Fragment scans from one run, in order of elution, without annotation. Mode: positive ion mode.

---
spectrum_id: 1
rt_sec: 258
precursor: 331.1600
moz: [80.9850,85.0169,95.0032,103.0099,112.0698,126.9997,136.0731,137.0236,149.0259,152.0590,181.1041,182.1062,217.0591,329.1466]
intensity: [16,15,13,14,12,69,14,17,14,49,100,29,12,15]

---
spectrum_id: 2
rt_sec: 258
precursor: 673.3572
moz: [86.0492,120.0404,154.0521,171.1163,195.0604,267.1518,295.1486,371.1547,442.2272,670.3318,671.2718,671.3462,671.3777,673.3599]
intensity: [7,12,5,5,7,5,10,13,5,12,6,6,7,100]

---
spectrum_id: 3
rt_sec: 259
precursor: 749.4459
moz: [86.0484,96.0001,173.0605,229.1309,235.1210,352.2083,411.2670,465.2996,636.3594,746.2997,746.3701,747.3333,747.4670,749.4515]
intensity: [5,7,7,6,30,21,5,9,11,5,5,5,12,100]

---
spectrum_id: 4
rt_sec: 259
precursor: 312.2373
moz: [80.9844,81.0201,95.0030,95.0402,105.0241,107.0416,109.0601,133.0644,147.0796,166.1263,180.1445,209.0904,226.0602,283.1818]
intensity: [34,34,43,27,30,30,26,32,24,49,30,100,28,31]

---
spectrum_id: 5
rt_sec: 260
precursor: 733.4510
moz: [86.0481,120.0396,195.0569,229.1326,335.2048,469.2968,620.3657,622.3792,730.3499,730.4208,730.4805,731.3942,731.4747,733.4509]
intensity: [4,6,3,8,7,4,15,4,5,7,5,6,10,100]

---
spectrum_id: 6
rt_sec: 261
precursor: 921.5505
moz: [211.1905,223.1909,267.1863,320.1439,355.2320,408.2394,412.2372,483.2761,491.2846,493.3697,612.3371,774.4787,918.5069,921.5515]
intensity: [7,5,24,8,3,4,5,9,4,6,3,4,3,100]

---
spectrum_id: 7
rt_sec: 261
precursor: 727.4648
moz: [72.0291,157.0996,185.0989,245.1636,295.1481,313.1600,314.1634,384.2385,394.2238,395.2263,412.2355,413.2389,483.2770,484.2795]
intensity: [11,10,11,9,21,50,8,12,67,16,100,23,77,22]

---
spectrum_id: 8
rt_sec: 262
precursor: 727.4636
moz: [72.0289,157.0998,185.0983,245.1637,295.1474,313.1597,314.1636,384.2385,394.2235,395.2269,412.2350,413.2378,483.2760,484.2792]
intensity: [13,10,10,9,23,47,8,12,65,16,100,23,74,18]

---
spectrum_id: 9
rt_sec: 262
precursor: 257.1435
moz: [96.9951,98.9298,105.0260,109.0330,111.0115,123.0146,124.0224,125.0241,137.0332,153.0673,187.0573,228.1012,255.0879,257.1437]
intensity: [13,11,98,9,7,20,41,8,34,100,9,21,10,48]

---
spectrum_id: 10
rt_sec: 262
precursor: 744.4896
moz: [72.0291,185.0987,245.1641,295.1475,313.1602,384.2379,394.2242,395.2272,412.2349,413.2397,483.2764,484.2790,596.3656,636.3590]
intensity: [9,9,6,11,32,11,43,10,89,21,100,25,16,32]

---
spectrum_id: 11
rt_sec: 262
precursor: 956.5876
moz: [86.0487,320.1477,352.2471,410.2559,465.3372,520.3103,521.3103,522.3160,646.3824,647.3808,952.5706,953.5656,954.5530,956.5885]
intensity: [3,6,4,4,4,4,4,3,12,4,10,16,4,100]

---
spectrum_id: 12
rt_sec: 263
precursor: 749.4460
moz: [235.1209,398.2298,413.2369,437.2674,523.2705,590.3544,592.3300,618.3488,636.3583,637.3628,705.4224,731.4375,746.4724,749.4468]
intensity: [1,2,1,1,2,2,1,1,15,5,2,1,2,100]

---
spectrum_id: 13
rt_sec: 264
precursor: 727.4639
moz: [72.0292,86.0484,157.0995,185.0980,245.1635,295.1482,313.1604,384.2372,394.2233,395.2272,412.2353,413.2399,483.2771,484.2784]
intensity: [13,9,10,13,11,24,52,12,70,13,100,23,78,22]

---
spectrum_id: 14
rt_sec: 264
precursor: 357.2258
moz: [85.0165,86.0484,95.0020,132.0631,137.0230,138.0896,145.0296,172.0815,198.1172,285.1732,296.0844,331.1883,355.1221,355.1622]
intensity: [7,100,9,23,6,38,6,11,10,7,7,16,6,10]

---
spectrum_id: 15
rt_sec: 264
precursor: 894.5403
moz: [320.1446,327.2109,328.2177,354.2271,440.3048,441.3109,465.2670,575.3392,576.3470,747.4662,748.4692,891.4850,892.5194,894.5397]
intensity: [2,2,2,2,2,2,1,4,3,5,2,1,1,100]

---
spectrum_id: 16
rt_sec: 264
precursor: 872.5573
moz: [86.0482,155.0467,214.1173,227.1513,319.1609,320.1448,321.1485,327.2133,328.2165,433.2369,440.3045,441.3075,553.3934,554.3956]
intensity: [13,6,7,4,4,47,8,100,20,8,91,21,22,7]

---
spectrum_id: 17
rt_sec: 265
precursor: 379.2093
moz: [110.0166,153.0683,195.0580,266.1175,292.1860,293.1874,294.1739,302.1684,303.1705,376.2471,377.1436,377.1966,377.2521,379.2089]
intensity: [40,15,29,43,26,15,19,16,15,31,18,16,100,60]

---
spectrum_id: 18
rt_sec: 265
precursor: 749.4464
moz: [398.2315,478.2826,485.2846,523.2715,590.3509,592.3333,618.3491,636.3610,637.3609,638.3632,705.4153,746.4576,747.4660,749.4474]
intensity: [1,1,1,2,2,1,1,16,5,1,2,2,1,100]

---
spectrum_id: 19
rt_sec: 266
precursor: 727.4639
moz: [72.0290,86.0484,157.1002,185.0987,245.1633,295.1485,313.1596,384.2383,394.2232,395.2281,412.2352,413.2389,483.2760,484.2804]
intensity: [11,8,9,11,10,22,48,10,61,12,100,23,69,22]

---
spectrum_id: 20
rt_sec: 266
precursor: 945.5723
moz: [309.1648,409.2411,491.2850,492.2801,509.2928,510.3018,590.3569,591.3581,592.3631,680.4076,832.4865,833.4894,943.5087,945.5728]
intensity: [1,1,1,1,1,1,1,2,1,2,2,1,1,100]

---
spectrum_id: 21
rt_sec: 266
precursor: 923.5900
moz: [281.1667,309.1650,408.2395,491.2823,492.2845,509.2938,510.2961,590.3550,591.3564,608.3667,609.3674,679.4056,680.4079,792.4941]
intensity: [18,54,59,85,26,53,18,100,34,37,15,78,27,13]

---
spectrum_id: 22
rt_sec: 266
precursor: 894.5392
moz: [86.0479,136.0390,216.0746,320.1422,327.2161,354.2255,440.3072,441.3057,465.2642,747.4668,748.4703,891.5109,892.5163,894.5397]
intensity: [2,2,2,2,3,3,2,2,2,5,3,2,4,100]

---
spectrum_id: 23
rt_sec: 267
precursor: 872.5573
moz: [86.0486,155.0474,214.1173,227.1517,319.1600,320.1454,321.1488,327.2130,328.2158,433.2367,440.3044,441.3078,553.3925,554.3961]
intensity: [14,5,5,4,4,55,10,98,18,8,100,24,32,11]

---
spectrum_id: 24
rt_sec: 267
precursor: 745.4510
moz: [308.1434,336.2375,338.2532,394.2212,412.2364,483.2758,534.3220,545.3654,546.3682,573.3541,636.3563,688.4296,689.4305,745.4514]
intensity: [1,1,1,1,1,1,1,2,1,1,1,2,1,100]

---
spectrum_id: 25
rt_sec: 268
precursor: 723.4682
moz: [86.0483,173.0605,174.0632,286.1579,297.2003,325.1974,326.2005,410.2929,412.2350,438.2893,439.2922,483.2763,551.3772,552.3793]
intensity: [38,38,4,8,14,100,19,4,5,68,19,4,8,4]

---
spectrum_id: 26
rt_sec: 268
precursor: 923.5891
moz: [196.0687,281.1672,309.1642,408.2397,409.2437,491.2814,492.2847,509.2922,510.2960,590.3539,591.3568,608.3654,679.4051,680.4073]
intensity: [13,16,52,56,14,88,23,49,14,100,29,36,69,26]

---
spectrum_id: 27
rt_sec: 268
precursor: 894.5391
moz: [320.1465,327.2136,328.2146,352.2472,412.2350,440.3036,441.3067,465.3385,483.2761,596.3660,747.4662,748.4678,892.5254,894.5403]
intensity: [2,2,1,2,3,2,2,2,4,2,5,2,2,100]

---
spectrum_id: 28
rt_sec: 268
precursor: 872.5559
moz: [86.0480,155.0469,214.1179,299.2162,319.1616,320.1452,321.1493,327.2132,328.2165,433.2368,440.3050,441.3079,553.3947,554.3975]
intensity: [10,5,7,4,6,45,10,100,18,8,97,21,24,7]

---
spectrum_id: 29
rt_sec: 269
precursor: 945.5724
moz: [393.2395,408.2397,409.2423,440.3032,491.2846,492.2858,510.2949,591.3558,680.4064,681.4124,832.4862,833.4875,901.5464,945.5732]
intensity: [1,1,1,1,1,1,1,1,1,1,3,1,1,100]

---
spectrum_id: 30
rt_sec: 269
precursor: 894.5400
moz: [239.1505,320.1452,327.2128,328.2155,352.2465,440.3053,441.3079,465.3389,483.2755,578.4283,747.4668,748.4681,892.5286,894.5402]
intensity: [1,2,2,2,2,2,2,2,1,1,6,2,1,100]

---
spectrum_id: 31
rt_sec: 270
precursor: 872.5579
moz: [86.0481,155.0473,214.1178,227.1521,320.1456,321.1482,327.2133,328.2163,433.2360,440.3046,441.3078,442.3109,553.3940,554.3982]
intensity: [11,6,8,3,46,8,100,18,8,85,19,3,22,7]

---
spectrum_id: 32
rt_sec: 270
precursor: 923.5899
moz: [281.1666,309.1640,408.2404,409.2437,491.2819,492.2829,509.2936,510.2970,590.3544,591.3575,608.3648,679.4052,680.4076,792.4913]
intensity: [18,57,63,15,87,24,55,16,100,33,37,75,29,14]

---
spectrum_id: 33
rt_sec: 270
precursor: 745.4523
moz: [173.0617,195.0589,235.1196,336.2365,337.2213,348.2153,394.2230,412.2347,437.1871,461.3095,483.2766,636.3594,688.4291,745.4516]
intensity: [2,2,4,2,3,2,2,4,4,2,4,3,3,100]

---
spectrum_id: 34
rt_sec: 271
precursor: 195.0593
moz: [83.0117,108.9968,110.0287,123.0026,138.0290,139.0318,195.0595]
intensity: [6,3,22,12,100,6,28]

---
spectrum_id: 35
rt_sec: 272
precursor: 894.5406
moz: [239.1523,320.1442,337.2231,352.2476,440.3080,465.3344,483.2785,576.3752,747.4714,748.4702,891.4769,891.5374,892.5279,894.5417]
intensity: [3,3,2,4,2,4,2,2,6,2,2,2,10,100]

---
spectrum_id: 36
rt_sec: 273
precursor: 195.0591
moz: [83.0113,108.9969,110.0287,123.0024,138.0289,139.0321,195.0594]
intensity: [5,3,23,12,100,6,30]

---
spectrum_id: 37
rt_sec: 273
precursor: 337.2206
moz: [80.9839,105.0272,150.0951,152.1083,180.0718,187.0482,194.0873,241.0853,254.0681,293.1286,309.2001,335.1212,335.2174,337.2206]
intensity: [11,4,6,5,5,10,10,5,5,4,6,6,7,100]

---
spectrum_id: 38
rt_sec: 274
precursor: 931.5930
moz: [295.1828,296.1894,320.1445,478.3056,576.3721,577.3798,665.4212,666.4319,667.4331,818.5054,819.5132,928.5628,929.5768,931.5931]
intensity: [1,1,1,1,1,1,1,1,1,2,1,1,5,100]

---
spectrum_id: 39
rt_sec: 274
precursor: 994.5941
moz: [313.1594,394.2234,412.2355,413.2374,483.2755,484.2787,512.3036,583.3439,596.3653,597.3657,709.4534,991.5842,992.5896,994.5970]
intensity: [8,16,40,10,100,25,29,23,38,13,14,10,11,15]

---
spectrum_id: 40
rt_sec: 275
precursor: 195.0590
moz: [83.0115,108.9963,110.0286,123.0028,138.0288,139.0317,195.0591]
intensity: [6,3,22,11,100,6,32]

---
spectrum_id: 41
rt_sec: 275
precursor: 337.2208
moz: [80.9843,137.0215,152.1096,187.0476,228.1132,255.0686,265.0997,270.0980,293.0913,311.2173,335.1253,335.1633,335.2185,337.2223]
intensity: [19,9,29,15,14,9,8,8,10,13,12,9,10,100]

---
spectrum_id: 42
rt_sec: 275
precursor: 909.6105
moz: [182.0870,295.1840,296.1868,394.2594,395.2623,477.3014,478.3054,495.3131,576.3743,577.3765,594.3852,665.4252,666.4289,778.5122]
intensity: [54,86,16,73,16,90,24,50,100,34,38,85,29,16]

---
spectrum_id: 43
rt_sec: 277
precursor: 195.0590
moz: [83.0112,108.9965,110.0285,123.0023,138.0288,139.0317,195.0592]
intensity: [5,3,22,11,100,5,31]

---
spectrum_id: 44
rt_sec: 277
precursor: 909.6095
moz: [182.0874,295.1840,296.1868,394.2598,395.2629,477.3015,478.3031,495.3131,496.3155,576.3742,577.3771,594.3848,665.4247,666.4266]
intensity: [48,85,16,72,16,82,21,55,15,100,32,37,83,31]

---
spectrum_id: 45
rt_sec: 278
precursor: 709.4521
moz: [72.0288,157.0985,171.0817,183.0831,185.0985,245.1636,254.1261,295.1476,296.1501,366.2272,394.2235,395.2274,465.2654,466.2669]
intensity: [12,9,4,10,6,5,5,69,11,6,100,25,43,12]

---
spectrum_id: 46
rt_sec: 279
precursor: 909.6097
moz: [182.0874,295.1841,394.2599,395.2637,477.3009,478.3038,495.3133,496.3174,576.3743,577.3771,594.3851,665.4254,666.4284,778.5125]
intensity: [47,83,67,15,81,22,50,14,100,33,38,80,28,14]

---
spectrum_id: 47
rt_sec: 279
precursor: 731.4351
moz: [195.0587,437.2664,459.2432,505.2581,520.3036,572.3404,600.3448,618.3460,619.3494,620.3490,728.4303,729.3599,729.4174,731.4360]
intensity: [1,1,1,2,1,3,1,18,5,1,1,1,1,100]

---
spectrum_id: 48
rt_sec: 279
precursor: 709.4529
moz: [72.0294,86.0471,157.0992,183.0835,185.0993,195.0583,245.1653,254.1282,295.1468,296.1517,394.2234,395.2248,465.2648,466.2660]
intensity: [13,5,10,9,9,6,6,7,66,10,100,21,34,11]

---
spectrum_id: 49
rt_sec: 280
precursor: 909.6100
moz: [182.0873,295.1841,296.1876,394.2598,395.2639,477.3015,478.3047,495.3136,576.3743,577.3782,594.3849,665.4249,666.4298,778.5122]
intensity: [58,100,17,78,17,94,29,58,97,33,38,77,26,15]

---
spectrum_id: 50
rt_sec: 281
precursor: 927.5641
moz: [295.1846,325.1969,377.1706,378.1732,394.2599,438.2890,477.3015,495.3122,551.3790,576.3748,594.3856,665.4252,666.4265,927.5637]
intensity: [25,48,100,20,23,59,27,19,18,42,16,45,16,42]

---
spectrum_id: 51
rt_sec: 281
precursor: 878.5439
moz: [311.2156,312.2214,320.1458,321.1494,424.3083,425.3132,538.4075,731.4719,732.4743,733.4784,876.5232,878.5447]
intensity: [1,1,1,1,1,1,1,6,2,1,1,100]

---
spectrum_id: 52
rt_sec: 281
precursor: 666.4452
moz: [86.0483,116.0292,184.0433,195.0587,199.1513,229.1293,297.1996,325.1974,326.2002,410.1986,438.2892,439.2932,663.3808,664.3619]
intensity: [41,14,5,11,6,11,20,100,22,6,58,11,6,5]

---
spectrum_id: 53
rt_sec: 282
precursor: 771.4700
moz: [70.0129,86.0483,127.0471,155.0469,166.0549,223.0821,320.1450,321.1484,322.1498,339.2135,340.2173,433.2371,452.3034]
intensity: [5,15,3,20,2,5,100,17,2,18,4,4,4]

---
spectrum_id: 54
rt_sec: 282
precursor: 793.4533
moz: [195.0596,275.1539,320.1444,321.1448,337.2607,342.1286,378.2286,477.2988,568.3058,646.3804,647.3829,648.3862,791.4749,793.4525]
intensity: [1,1,2,1,2,1,1,1,1,16,6,1,3,100]

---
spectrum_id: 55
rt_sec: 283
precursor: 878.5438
moz: [86.0500,311.2169,320.1441,325.1929,424.3084,425.3110,438.2902,591.3687,731.4701,732.4805,875.4570,875.5130,876.5048,878.5437]
intensity: [1,1,3,1,1,1,1,1,6,2,1,1,9,100]

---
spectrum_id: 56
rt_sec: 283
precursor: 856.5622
moz: [86.0481,155.0471,198.1210,227.1494,311.2169,312.2203,320.1452,321.1483,403.1892,424.3089,425.3120,433.2378,537.3978,538.4037]
intensity: [14,7,8,9,100,19,49,9,6,88,22,10,22,7]

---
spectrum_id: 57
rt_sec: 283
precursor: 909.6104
moz: [182.0869,295.1844,309.1659,394.2594,477.3014,491.2830,492.2874,495.3138,576.3743,577.3787,591.3674,594.3865,665.4255,666.4287]
intensity: [55,85,24,63,87,39,22,40,100,27,26,30,70,27]

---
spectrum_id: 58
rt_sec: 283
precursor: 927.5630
moz: [267.1860,295.1844,325.1975,377.1703,378.1747,394.2602,438.2889,477.3002,495.3119,551.3768,576.3755,665.4249,925.5094,927.5610]
intensity: [11,10,15,35,6,8,26,9,7,8,11,14,10,100]

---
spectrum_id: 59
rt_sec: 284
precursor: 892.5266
moz: [295.1838,320.1462,321.1495,325.1963,326.2005,438.2894,439.2938,477.3015,745.4518,746.4545,747.4588,892.5261]
intensity: [1,1,1,1,1,1,1,1,7,2,1,100]

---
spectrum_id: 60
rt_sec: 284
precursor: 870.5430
moz: [86.0482,155.0473,297.2000,319.1612,320.1456,321.1491,325.1974,326.2007,410.2921,433.2376,438.2892,439.2924,551.3787,552.3811]
intensity: [20,13,10,17,86,15,80,15,5,10,100,25,24,8]

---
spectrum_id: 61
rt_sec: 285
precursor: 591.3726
moz: [195.0608,267.1504,283.0007,292.2100,313.2561,319.1847,365.1924,366.1967,380.2350,432.2777,478.2835,479.2861,480.2876,591.3726]
intensity: [2,2,2,2,3,2,16,3,2,4,52,13,2,100]

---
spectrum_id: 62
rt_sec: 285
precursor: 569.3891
moz: [86.0483,87.0532,154.9772,184.1037,195.0602,199.1536,245.1633,246.1657,297.2002,313.2583,325.1976,326.2027,566.2842,567.2940]
intensity: [100,6,5,11,16,5,48,4,11,33,29,9,5,5]

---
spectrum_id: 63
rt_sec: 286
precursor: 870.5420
moz: [86.0483,155.0472,297.2002,320.1452,321.1484,325.1972,326.2007,410.2924,433.2374,438.2891,439.2924,440.2954,551.3785,552.3823]
intensity: [23,13,9,100,17,86,15,5,10,96,23,3,21,6]

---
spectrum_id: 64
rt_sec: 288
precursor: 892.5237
moz: [235.1218,295.1831,319.1620,320.1461,321.1471,325.1973,348.2154,438.2892,439.2929,461.3056,745.4510,746.4575,747.4552,892.5237]
intensity: [1,1,1,4,1,1,1,1,1,1,8,3,1,100]

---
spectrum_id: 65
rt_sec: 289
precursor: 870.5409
moz: [86.0484,155.0473,297.1992,319.1612,320.1450,321.1487,325.1974,326.2003,410.2919,433.2367,438.2885,439.2921,551.3785,552.3817]
intensity: [24,14,10,7,96,17,92,14,5,10,100,22,22,7]

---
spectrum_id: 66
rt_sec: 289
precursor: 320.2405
moz: [80.9841,107.0405,124.0705,190.0913,208.1419,209.1417,234.0689,237.0809,248.0981,250.1034,318.0821,318.1949,318.2257,320.2413]
intensity: [4,4,4,4,22,7,5,4,5,4,4,11,8,100]

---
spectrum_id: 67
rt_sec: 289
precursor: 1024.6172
moz: [184.0444,295.1830,477.2998,520.3347,521.3399,542.3182,543.3220,576.3728,665.4213,778.5151,911.5308,1021.5598,1022.5932,1024.6161]
intensity: [4,3,4,13,4,7,2,4,3,2,2,3,3,100]

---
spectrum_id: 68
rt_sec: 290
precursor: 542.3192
moz: [86.0482,104.0629,146.9462,337.2602,338.2627,439.2148,483.2431,484.2465,485.2478,542.3195]
intensity: [5,27,20,14,3,2,100,25,4,16]

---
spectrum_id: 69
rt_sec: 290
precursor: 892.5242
moz: [235.1207,320.1446,321.1483,348.2150,349.2029,351.2151,461.3064,462.2984,520.3377,542.3196,574.3932,745.4514,746.4555,892.5242]
intensity: [6,8,2,5,2,1,5,2,2,2,1,7,3,100]

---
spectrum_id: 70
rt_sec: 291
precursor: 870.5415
moz: [86.0483,155.0475,297.1990,320.1452,321.1486,325.1975,326.2005,410.2922,433.2349,438.2891,439.2914,520.3354,551.3772,552.3813]
intensity: [23,12,10,100,17,83,15,6,10,94,24,5,20,7]

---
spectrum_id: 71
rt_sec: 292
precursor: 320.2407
moz: [80.9839,104.0615,145.0671,152.0678,184.0463,194.1194,208.1427,209.1384,219.0865,234.0665,248.0896,318.1385,318.2236,320.2409]
intensity: [1,1,1,1,1,2,2,29,2,1,2,2,7,100]

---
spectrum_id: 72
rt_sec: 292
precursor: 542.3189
moz: [86.0484,104.0628,146.9460,320.2406,337.2599,338.2631,439.2160,483.2430,484.2466,485.2484,542.3195]
intensity: [4,22,23,3,17,3,3,100,25,3,15]

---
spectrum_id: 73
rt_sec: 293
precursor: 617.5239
moz: [316.2090,317.2119,318.2247,319.2283,320.2408,321.2439,322.2468]
intensity: [2,2,14,3,100,21,2]

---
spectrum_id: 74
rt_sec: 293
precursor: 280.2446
moz: [67.0008,79.0044,81.0206,83.0365,91.0071,93.0242,95.0397,105.0257,107.0418,109.0585,119.0456,121.0604,133.0626,147.0816]
intensity: [15,20,56,25,21,25,100,25,23,54,24,16,27,18]

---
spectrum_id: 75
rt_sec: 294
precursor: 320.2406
moz: [137.0325,152.0609,166.1250,184.0444,194.1122,196.0630,209.1384,210.1436,248.0948,277.2076,318.1304,318.2256,320.2415]
intensity: [2,2,2,2,6,2,81,5,2,4,2,22,100]

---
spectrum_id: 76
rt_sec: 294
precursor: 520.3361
moz: [86.0482,104.0631,124.9599,146.9467,184.0435,185.0465,258.0890,313.2581,337.2600,459.2412,502.3254,520.3361]
intensity: [5,18,5,5,100,6,2,5,3,3,3,13]

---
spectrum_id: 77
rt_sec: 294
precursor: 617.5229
moz: [318.2250,319.2278,320.2408,321.2442,322.2473,540.0042]
intensity: [62,14,100,18,2,3]

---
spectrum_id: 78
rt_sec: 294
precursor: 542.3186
moz: [86.0486,104.0633,146.9462,195.0606,320.2407,337.2603,338.2639,439.2235,483.2431,484.2464,485.2476,539.3331,542.3199]
intensity: [4,24,27,4,10,21,4,2,100,25,5,2,20]

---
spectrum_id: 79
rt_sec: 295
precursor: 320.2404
moz: [95.0051,95.0396,105.0253,166.0868,194.1149,209.1391,210.1425,245.0765,247.0827,247.1782,270.2651,275.0799,318.2237,320.2398]
intensity: [3,3,4,2,3,33,4,2,3,2,3,3,98,100]

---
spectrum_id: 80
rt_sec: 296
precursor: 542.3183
moz: [86.0484,104.0627,146.9460,164.9602,195.0583,320.2365,337.2585,338.2639,483.2437,484.2470,485.2479,542.3192]
intensity: [5,23,21,2,2,3,14,5,100,25,6,15]

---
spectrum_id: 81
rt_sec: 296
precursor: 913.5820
moz: [182.0901,253.1692,295.1814,320.1449,366.2638,367.2661,478.3073,479.3544,480.3581,592.4399,593.4466,800.4965,911.5645,913.5809]
intensity: [2,3,2,5,8,1,2,9,3,4,2,4,2,100]

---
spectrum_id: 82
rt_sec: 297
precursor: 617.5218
moz: [318.2247,319.2280,320.2385,321.2437]
intensity: [100,38,20,4]

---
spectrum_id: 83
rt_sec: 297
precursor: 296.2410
moz: [79.0038,81.0202,93.0230,95.0397,107.0416,109.0583,119.0447,121.0604,127.0720,135.0791,153.0928,155.1086,169.0899,279.2117]
intensity: [18,44,21,45,17,51,17,17,22,26,14,29,100,20]

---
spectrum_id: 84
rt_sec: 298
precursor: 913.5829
moz: [253.1686,320.1456,366.2631,367.2678,433.2395,478.3045,479.3541,480.3575,496.3337,518.3146,592.4438,593.4476,800.4920,913.5823]
intensity: [5,8,12,3,2,1,13,5,2,2,5,2,4,100]

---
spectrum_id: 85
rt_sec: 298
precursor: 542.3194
moz: [86.0485,104.0633,146.9467,195.0599,318.2266,319.2260,337.2589,338.2648,437.1943,439.2105,483.2429,484.2453,485.2466,542.3192]
intensity: [5,24,20,4,10,4,13,6,3,4,100,32,5,17]

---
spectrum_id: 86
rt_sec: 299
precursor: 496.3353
moz: [86.0483,104.0629,124.9599,184.0434,185.0470,258.0891,313.2577,478.3242,496.3352]
intensity: [5,24,7,100,6,3,5,3,15]

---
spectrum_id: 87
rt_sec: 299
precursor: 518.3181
moz: [86.0487,104.0628,105.0661,124.9597,146.9456,184.0435,185.0470,313.2582,314.2613,415.2103,459.2419,460.2451,461.2472,518.3177]
intensity: [7,41,2,3,19,57,2,22,5,3,100,22,3,12]

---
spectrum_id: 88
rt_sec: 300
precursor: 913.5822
moz: [182.0871,295.1842,296.1851,318.2249,320.1455,366.2626,477.3011,478.3066,479.3519,496.3339,518.3179,800.4951,801.4995,913.5822]
intensity: [2,2,1,1,2,2,1,2,2,2,1,3,2,100]

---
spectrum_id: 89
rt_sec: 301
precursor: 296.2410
moz: [79.0045,81.0206,83.0367,93.0235,95.0393,97.0194,107.0419,109.0582,121.0606,135.0790,153.0925,154.0962,183.1075,251.2144]
intensity: [18,23,22,35,31,16,32,26,26,38,100,13,18,17]

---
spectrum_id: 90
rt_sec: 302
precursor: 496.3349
moz: [86.0484,104.0629,124.9599,184.0433,185.0463,258.0880,313.2588,478.3243,496.3346]
intensity: [5,18,6,100,7,3,4,3,13]

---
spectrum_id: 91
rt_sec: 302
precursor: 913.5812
moz: [182.0864,184.0421,253.1724,295.1815,318.2256,320.1436,366.2635,478.3086,479.3531,496.3366,592.4437,800.4891,911.5613,913.5813]
intensity: [2,2,2,2,2,2,3,1,3,5,1,3,2,100]

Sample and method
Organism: Paenibacillus peoriae
MS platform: impact HD
Sample: material: ground coffee culture extract; time: day 7; extract: 50% methanol in water
Data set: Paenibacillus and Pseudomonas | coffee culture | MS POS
